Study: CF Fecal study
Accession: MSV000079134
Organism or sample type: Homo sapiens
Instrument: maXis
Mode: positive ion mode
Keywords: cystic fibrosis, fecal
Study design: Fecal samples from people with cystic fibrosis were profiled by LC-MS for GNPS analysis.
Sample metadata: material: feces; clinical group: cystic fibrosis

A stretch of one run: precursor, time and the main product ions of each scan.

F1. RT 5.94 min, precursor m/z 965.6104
mz,intensity
319.2395,11
337.2520,35
412.2851,100
413.2856,33
430.2952,49
431.2980,11
448.3057,9
464.2795,15
466.3149,25
965.6106,17

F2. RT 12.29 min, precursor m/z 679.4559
mz,intensity
133.0856,90
149.0958,76
155.0968,30
177.1113,50
221.1363,33
249.1143,55
293.1389,40
673.4472,31
673.7802,46
679.4549,100

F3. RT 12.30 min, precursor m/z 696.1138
mz,intensity
124.0798,23
133.0856,44
149.0948,45
155.0983,24
177.1113,23
249.1109,28
688.1191,32
693.7982,70
694.1291,100
694.4626,90

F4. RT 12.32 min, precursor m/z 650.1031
mz,intensity
133.0849,100
146.0642,30
149.0943,56
155.0986,29
177.1103,44
249.1088,42
293.1377,37
513.3933,35
644.4278,46
650.1049,85

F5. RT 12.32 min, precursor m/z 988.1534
mz,intensity
117.0908,18
133.0851,46
149.0942,19
177.1098,57
221.1391,30
293.1352,24
513.3907,49
514.3942,18
557.4165,67
988.1547,100

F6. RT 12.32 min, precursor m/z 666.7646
mz,intensity
133.0852,44
149.0957,38
177.1109,31
249.1114,19
513.3893,19
658.7690,27
659.1028,27
664.4428,73
664.7810,100
665.1140,42

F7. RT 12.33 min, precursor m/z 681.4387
mz,intensity
124.0796,26
133.0859,52
149.0954,47
177.1115,44
249.1111,31
293.1367,35
673.4454,34
679.1183,89
679.4560,100
679.7896,61

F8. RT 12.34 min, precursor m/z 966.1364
mz,intensity
133.0853,51
149.0949,21
177.1106,40
199.1220,20
221.1372,26
513.3900,38
514.3943,16
557.4163,46
558.4240,17
966.1372,100

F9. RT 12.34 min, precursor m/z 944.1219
mz,intensity
133.0849,40
149.0956,19
177.1111,36
221.1350,26
293.1359,13
513.3896,25
514.3944,10
557.4167,33
558.4174,14
944.1224,100

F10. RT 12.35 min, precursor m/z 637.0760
mz,intensity
133.0845,99
146.0630,40
149.0947,100
177.1098,66
249.1096,46
293.1368,58
513.3914,41
629.4154,44
635.0920,87
635.4268,54

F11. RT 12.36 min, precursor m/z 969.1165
mz,intensity
133.0843,30
149.0948,18
177.1103,32
513.3899,34
557.4156,35
558.4207,19
965.6344,73
966.1375,100
966.6375,63
967.1360,27

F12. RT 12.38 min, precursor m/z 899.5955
mz,intensity
133.0850,39
149.0944,19
155.0969,14
177.1104,23
221.1373,19
293.1373,11
513.3887,23
557.4158,30
558.4174,12
899.5954,100

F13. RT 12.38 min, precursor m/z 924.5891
mz,intensity
133.0853,27
149.0950,13
177.1110,20
513.3922,15
514.3916,9
557.4177,23
921.6111,90
922.1130,100
922.6157,70
924.5870,13

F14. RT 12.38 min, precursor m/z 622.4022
mz,intensity
133.0851,63
146.0634,53
149.0957,75
177.1110,52
249.1101,59
293.1366,61
513.3923,62
614.7391,52
620.4175,100
620.7515,71

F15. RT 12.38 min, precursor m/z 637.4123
mz,intensity
133.0846,70
149.0952,63
177.1098,33
249.1095,47
293.1353,39
629.4177,34
629.7514,58
635.0939,65
635.4263,100
635.7608,59

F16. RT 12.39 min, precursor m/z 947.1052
mz,intensity
133.0858,31
177.1116,22
249.1089,11
513.3911,17
557.4189,31
558.4193,11
943.6229,69
944.1259,100
944.6249,64
945.1278,29

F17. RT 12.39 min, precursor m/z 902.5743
mz,intensity
133.0846,30
149.0947,13
177.1113,28
513.3926,17
557.4185,22
558.4189,13
899.5984,100
900.0967,81
900.6013,65
902.5750,15

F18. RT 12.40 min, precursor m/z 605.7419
mz,intensity
133.0849,70
146.0630,79
149.0953,100
177.1115,38
249.1110,40
293.1361,65
511.2999,49
600.0665,32
600.3992,42
605.7422,29

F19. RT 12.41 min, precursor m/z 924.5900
mz,intensity
133.0853,28
177.1111,25
221.1370,12
513.3916,16
557.4164,25
558.4214,13
921.6117,94
922.1138,100
922.6152,64
924.5917,15

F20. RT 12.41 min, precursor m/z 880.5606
mz,intensity
133.0849,29
149.0952,14
177.1113,18
513.3914,13
557.4178,17
558.4200,10
877.5861,100
878.0883,94
878.5885,52
880.5629,12

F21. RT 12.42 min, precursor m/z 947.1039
mz,intensity
133.0850,27
149.0950,17
177.1117,22
249.1104,13
513.3906,24
557.4215,21
943.6221,56
944.1266,100
944.6274,55
945.1311,22

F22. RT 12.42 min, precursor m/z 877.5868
mz,intensity
133.0860,39
149.0963,14
177.1121,25
221.1377,10
249.1122,8
293.1375,11
513.3935,15
557.4201,28
558.4213,9
877.5880,100

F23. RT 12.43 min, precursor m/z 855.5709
mz,intensity
133.0849,30
149.0948,20
177.1114,27
221.1362,10
249.1106,11
293.1359,16
513.3926,23
557.4180,28
558.4226,10
855.5735,100

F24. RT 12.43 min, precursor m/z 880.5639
mz,intensity
133.0858,29
149.0956,15
177.1116,18
513.3929,15
557.4195,22
558.4236,10
877.5887,100
878.0895,98
878.5906,67
880.5660,15

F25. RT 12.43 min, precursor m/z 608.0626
mz,intensity
133.0860,78
146.0638,83
149.0959,100
177.1115,45
249.1110,51
293.1369,77
511.3027,38
513.3918,64
600.4014,47
606.0793,53

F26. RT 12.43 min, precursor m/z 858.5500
mz,intensity
133.0854,33
149.0947,14
177.1116,22
249.1117,11
513.3928,15
557.4195,19
855.5726,100
856.0760,85
856.5782,49
858.5496,14

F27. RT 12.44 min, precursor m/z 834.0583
mz,intensity
133.0846,31
149.0950,16
177.1105,36
221.1362,20
249.1118,14
293.1375,13
513.3921,26
557.4223,20
558.4170,12
834.0661,100

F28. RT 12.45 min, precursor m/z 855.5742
mz,intensity
133.0857,31
149.0960,17
177.1122,24
221.1371,10
249.1117,9
293.1382,11
513.3936,19
557.4200,25
558.4231,8
855.5757,100

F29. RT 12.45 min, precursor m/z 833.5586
mz,intensity
133.0855,31
149.0954,21
155.0977,14
177.1112,29
199.1239,8
249.1129,10
293.1372,12
513.3934,14
557.4196,21
833.5605,100

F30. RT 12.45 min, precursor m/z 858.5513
mz,intensity
133.0858,27
149.0958,20
177.1114,20
513.3951,13
557.4201,20
558.4216,8
855.5749,100
856.0759,98
856.5769,71
858.5508,16

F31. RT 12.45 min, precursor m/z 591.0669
mz,intensity
102.0668,21
124.0789,23
133.0845,100
146.0645,76
149.0958,76
177.1130,24
249.1100,34
293.1386,30
513.3922,23
585.7221,21

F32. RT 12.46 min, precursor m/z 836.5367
mz,intensity
133.0851,21
149.0952,17
177.1119,19
293.1386,12
513.3943,11
557.4185,18
833.5607,89
834.0630,100
834.5651,58
836.5406,17

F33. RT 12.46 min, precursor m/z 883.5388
mz,intensity
144.0771,15
149.0939,17
557.4173,15
879.0895,43
879.5921,25
880.0638,86
880.5652,100
881.0668,51
881.5701,28
883.5438,35

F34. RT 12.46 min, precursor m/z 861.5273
mz,intensity
144.0758,12
188.1012,11
557.4186,11
857.0798,23
857.5782,16
858.0541,60
858.5518,100
859.0559,42
859.5554,24
861.5316,27

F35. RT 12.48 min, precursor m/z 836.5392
mz,intensity
133.0861,27
149.0961,18
177.1116,21
249.1114,11
513.3944,13
557.4191,19
833.5616,98
834.0643,100
834.5647,69
836.5414,16

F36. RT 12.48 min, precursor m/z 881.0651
mz,intensity
133.0857,23
149.0962,14
177.1115,18
293.1376,11
513.3952,13
557.4190,20
877.5870,64
878.0897,100
878.5908,50
879.0929,31

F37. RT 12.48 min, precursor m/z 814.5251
mz,intensity
133.0851,26
149.0956,21
177.1112,19
293.1382,11
513.3952,14
557.4191,14
811.5476,77
812.0496,100
812.5505,46
814.5263,15

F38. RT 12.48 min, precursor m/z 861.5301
mz,intensity
144.0757,27
149.0943,20
513.3953,20
857.0771,33
857.5789,28
858.0526,72
858.5523,100
859.0556,51
859.5532,31
861.5315,27

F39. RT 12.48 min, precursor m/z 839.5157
mz,intensity
144.0756,18
149.0958,20
166.0888,17
835.0618,18
835.5653,16
836.0375,65
836.5386,100
837.0434,60
837.5443,20
839.5206,23

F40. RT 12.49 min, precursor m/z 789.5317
mz,intensity
133.0848,38
149.0957,22
177.1113,26
221.1357,9
249.1136,8
293.1359,21
513.3926,18
557.4182,22
558.4201,7
789.5319,100

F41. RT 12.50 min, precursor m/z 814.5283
mz,intensity
133.0868,34
149.0967,29
177.1130,25
293.1396,18
513.3961,20
557.4225,31
811.5529,93
812.0546,100
812.5557,68
814.5305,20

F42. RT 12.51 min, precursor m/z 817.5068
mz,intensity
144.0772,12
149.0958,13
166.0899,13
813.0555,10
813.5546,13
814.0295,67
814.5296,100
815.0305,53
815.5328,29
817.5080,22

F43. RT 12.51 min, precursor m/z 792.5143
mz,intensity
133.0862,21
149.0960,22
177.1129,18
249.1137,11
513.3943,10
557.4211,13
789.5377,77
790.0402,100
790.5417,48
792.5168,16

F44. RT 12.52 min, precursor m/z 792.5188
mz,intensity
133.0864,25
149.0971,21
177.1132,20
249.1137,14
513.3973,12
557.4240,14
789.5417,90
790.0449,100
790.5443,65
792.5200,20

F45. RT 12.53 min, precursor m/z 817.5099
mz,intensity
144.0776,16
149.0967,22
166.0895,13
513.3984,13
813.5573,14
814.0305,100
814.5335,91
815.0344,58
815.5342,22
817.5108,22

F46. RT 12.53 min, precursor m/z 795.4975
mz,intensity
144.0770,18
149.0965,20
166.0916,11
293.1395,13
513.3969,12
792.0191,100
792.5193,93
793.0212,61
793.5235,25
795.4956,25

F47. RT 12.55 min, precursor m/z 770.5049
mz,intensity
133.0870,29
149.0969,30
177.1132,23
249.1143,17
293.1400,19
513.3976,16
557.4241,25
767.5278,88
768.0292,100
768.5297,73

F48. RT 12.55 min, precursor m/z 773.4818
mz,intensity
144.0772,14
149.0959,16
166.0908,17
177.1127,13
249.1133,10
770.0047,100
770.5046,85
771.0062,57
771.5066,24
773.4833,29

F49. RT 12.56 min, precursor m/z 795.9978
mz,intensity
144.0772,17
149.0960,14
166.0907,12
557.4241,11
792.0197,52
792.5175,100
793.0170,50
793.5211,25
794.4950,73
796.0005,14

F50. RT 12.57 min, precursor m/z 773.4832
mz,intensity
133.0854,10
144.0769,12
149.0957,18
166.0885,9
769.5288,12
770.0050,100
770.5048,80
771.0071,48
771.5056,20
773.4855,22

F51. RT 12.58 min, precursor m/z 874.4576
mz,intensity
133.0870,100
149.0974,58
177.1115,71
221.1390,57
293.1405,53
513.3948,56
557.4218,91
772.4742,55
772.9844,26
773.4854,26

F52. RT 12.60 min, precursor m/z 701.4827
mz,intensity
133.0879,13
149.0950,27
177.1113,17
249.1125,15
293.1383,16
513.3974,13
692.9718,24
693.4691,16
693.9775,11
701.4844,100

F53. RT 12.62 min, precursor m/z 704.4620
mz,intensity
133.0860,23
149.0961,27
177.1115,17
249.1130,14
293.1387,18
693.4720,20
701.4843,78
701.9868,100
702.4871,48
704.4632,18

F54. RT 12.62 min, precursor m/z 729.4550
mz,intensity
144.0763,12
149.0961,22
249.1124,14
293.1387,15
725.5042,11
725.9777,100
726.4766,84
726.9788,52
727.4776,25
729.4560,32

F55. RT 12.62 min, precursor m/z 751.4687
mz,intensity
144.0774,18
149.0956,23
166.0895,20
177.1125,19
747.5114,19
747.9882,100
748.4888,77
748.9914,85
749.4884,24
751.4694,35

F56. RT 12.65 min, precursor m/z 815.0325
mz,intensity
133.0857,23
149.0959,31
177.1128,34
293.1398,25
513.3939,26
557.4224,23
811.5499,100
812.0518,100
812.5526,65
813.0547,30

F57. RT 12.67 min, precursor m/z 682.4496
mz,intensity
133.0858,23
149.0963,30
177.1120,16
293.1391,19
670.9563,28
671.4592,20
679.4710,100
679.9724,86
680.4743,50
682.4478,20

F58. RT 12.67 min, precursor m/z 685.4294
mz,intensity
144.0755,15
149.0958,19
293.1401,14
513.3941,10
673.9360,11
681.9462,52
682.4483,100
682.9514,47
683.4494,18
685.4290,32

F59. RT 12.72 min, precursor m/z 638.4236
mz,intensity
133.0864,45
149.0973,60
249.1132,41
293.1381,40
513.3957,34
626.9311,44
627.4330,35
635.4450,100
635.9473,85
636.4498,78

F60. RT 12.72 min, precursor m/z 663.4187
mz,intensity
149.0960,34
249.1134,15
293.1358,14
436.2350,14
513.3980,21
651.9275,27
659.9380,48
660.4351,100
660.9397,49
663.4165,34

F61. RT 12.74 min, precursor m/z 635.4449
mz,intensity
133.0858,30
149.0966,46
177.1120,19
249.1132,21
293.1391,23
411.7387,16
626.9326,49
627.4330,30
627.9337,17
635.4448,100

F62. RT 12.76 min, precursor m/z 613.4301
mz,intensity
133.0848,40
149.0961,55
249.1140,39
293.1390,32
389.7252,44
471.7675,36
513.3910,30
604.9180,68
605.4189,36
613.4288,100

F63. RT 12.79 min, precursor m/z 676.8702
mz,intensity
133.0857,56
149.0961,100
249.1124,37
293.1380,32
455.7662,42
513.3953,83
557.4200,38
670.9571,84
671.4587,48
671.9595,26

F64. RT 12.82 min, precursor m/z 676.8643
mz,intensity
133.0847,40
149.0956,100
249.1118,50
293.1379,33
455.7645,53
513.3941,77
514.3971,33
557.4199,35
670.9559,90
671.4565,53

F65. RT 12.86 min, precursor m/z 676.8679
mz,intensity
133.0860,54
149.0960,100
177.1108,48
249.1117,34
455.7637,65
513.3970,83
514.3979,43
557.4191,36
670.9603,70
671.4562,47

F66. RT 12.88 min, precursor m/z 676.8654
mz,intensity
99.0439,37
124.0803,32
133.0848,57
149.0943,100
177.1095,34
200.9491,38
455.7616,40
513.3925,62
557.4257,33
670.9551,86

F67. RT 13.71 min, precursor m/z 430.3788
mz,intensity
136.0881,6
137.0945,12
158.9616,10
164.0831,28
165.0904,100
166.0934,8
177.0924,5
205.1184,5
226.9520,10
430.3800,81

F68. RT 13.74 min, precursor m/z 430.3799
mz,intensity
121.0653,6
136.0877,11
137.0943,11
164.0832,38
165.0903,100
166.0930,15
191.1064,6
205.1215,9
226.9518,7
430.3807,90

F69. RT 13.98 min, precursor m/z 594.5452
mz,intensity
135.1170,8
139.1087,6
149.1297,4
247.2404,11
248.2396,6
263.2364,5
265.2534,15
266.2579,5
297.2787,100
298.2832,22
